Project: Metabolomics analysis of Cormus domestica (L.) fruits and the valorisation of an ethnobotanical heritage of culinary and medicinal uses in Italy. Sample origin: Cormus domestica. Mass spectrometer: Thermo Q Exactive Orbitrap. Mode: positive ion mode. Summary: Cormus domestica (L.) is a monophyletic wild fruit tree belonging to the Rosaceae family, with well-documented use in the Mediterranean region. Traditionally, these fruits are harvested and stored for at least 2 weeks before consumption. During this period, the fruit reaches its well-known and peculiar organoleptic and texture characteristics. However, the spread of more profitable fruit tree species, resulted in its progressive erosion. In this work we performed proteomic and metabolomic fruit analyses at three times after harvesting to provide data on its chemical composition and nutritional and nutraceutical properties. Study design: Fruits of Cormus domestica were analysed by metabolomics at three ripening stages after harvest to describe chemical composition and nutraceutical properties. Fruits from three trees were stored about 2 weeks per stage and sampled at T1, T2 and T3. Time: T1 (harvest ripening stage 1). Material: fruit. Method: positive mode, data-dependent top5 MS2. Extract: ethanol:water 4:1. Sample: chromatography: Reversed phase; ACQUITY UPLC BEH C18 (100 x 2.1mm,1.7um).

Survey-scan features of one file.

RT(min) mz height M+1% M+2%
9.98 195.1015 2.5e6 - -
9.98 91.4605 2.1e6 - -
9.98 73.8269 2.0e6 - -
9.98 78.7186 1.5e6 - -
9.99 445.2780 6.4e6 50 -
9.99 360.3621 6.3e6 29 -
9.99 365.2081 5.7e6 - -
9.99 387.2212 4.5e6 - -
9.99 423.2649 4.5e6 - -
9.99 729.4187 3.2e6 37 -
9.99 409.2342 3.2e6 - -
9.99 79.2706 2.6e6 - -
9.99 442.8003 2.5e6 - -
9.99 773.4443 2.4e6 - -
9.99 79.2691 2.2e6 - -
9.99 293.2085 2.1e6 - -
9.99 431.2479 1.8e6 - -
9.99 78.7200 1.7e6 - -
9.99 421.2158 1.5e6 - -
9.99 84.1609 1.5e6 - -
9.99 737.4056 1.2e6 - -
9.99 351.1809 1.2e6 - -
9.99 825.4584 9.3e5 - -
10.00 522.3083 6.8e6 61 -
10.00 429.3006 5.9e6 45 -
10.00 451.3136 5.8e6 53 -
10.00 519.8306 5.3e6 - -
10.00 467.2910 5.1e6 48 -
10.00 473.3265 5.0e6 55 -
10.00 884.5933 4.7e6 56 -
10.00 464.8132 3.1e6 53 -
10.00 544.3212 3.0e6 - -
10.00 446.2364 2.4e6 - -
10.00 928.6197 2.2e6 - -
10.00 495.8417 1.9e6 - -
10.00 489.8057 1.7e6 - -
10.00 468.2495 1.7e6 - -
10.00 424.2234 1.5e6 - -
10.00 407.7892 1.4e6 - -
10.00 465.2417 1.3e6 - -
10.00 934.5777 1.3e6 - -
10.00 591.2703 8.6e5 - -
10.01 320.2559 4.0e6 - -
10.01 541.8439 2.6e6 - -
10.01 298.2740 9.4e5 - -
10.01 467.3490 9.2e5 - -
10.03 322.2714 2.1e6 - -
10.03 279.1928 1.2e6 - -
10.03 373.1619 1.2e6 - -
10.04 455.3514 7.3e5 - -
10.04 463.3391 6.3e5 - -
10.05 228.2319 3.2e6 - -
10.05 283.2241 1.9e6 - -
10.05 250.2138 1.8e6 - -
10.05 331.2604 1.2e6 - -
10.05 267.1929 5.8e5 - -
10.07 274.2140 2.1e6 18 -
10.07 252.2319 1.0e6 - -
10.07 405.2973 5.1e5 - -
10.08 391.3178 4.2e6 24 -
10.08 307.2242 2.3e6 15 -
10.08 162.9916 1.1e6 - -
10.08 499.3752 8.4e5 - -
10.08 351.3253 5.9e5 - -
10.09 353.2659 3.4e6 - -
10.09 104.1068 2.5e6 - -
10.09 262.2139 2.2e6 - -
10.09 240.2319 1.8e6 - -
10.09 311.2189 8.3e5 - -
10.09 367.2816 5.3e5 - -
10.11 483.3804 4.2e6 30 -
10.11 269.2085 9.0e5 - -
10.12 311.2942 5.2e6 20 -
10.12 419.3128 2.2e6 30 -
10.12 241.0680 8.3e5 - -
10.12 291.2294 6.9e5 - -
10.12 349.2711 6.1e5 - -
10.13 321.2398 5.3e6 20 -
10.13 293.2086 2.0e6 - -
10.13 313.2735 1.9e6 - -
10.13 299.2579 1.3e6 - -
10.13 349.2347 9.5e5 - -
10.13 465.3550 6.9e5 - -
10.13 298.2139 6.1e5 - -
10.15 675.4704 3.5e6 - -
10.15 389.3022 1.1e6 - -
10.15 401.3022 6.9e5 - -
10.16 312.3623 5.4e6 22 -
10.16 391.2452 2.3e6 - -
10.16 355.1522 1.0e6 - -
10.16 305.2102 8.2e5 - -
10.16 253.2141 5.9e5 - -
10.17 701.3715 3.0e6 - -
10.17 140.0680 1.5e6 - -
10.17 335.2918 1.4e6 - -
10.17 309.2409 1.3e6 - -
10.17 485.1121 8.4e5 - -
10.17 490.3888 6.2e5 - -
10.17 309.2765 6.1e5 - -
10.19 331.2243 2.4e6 19 -
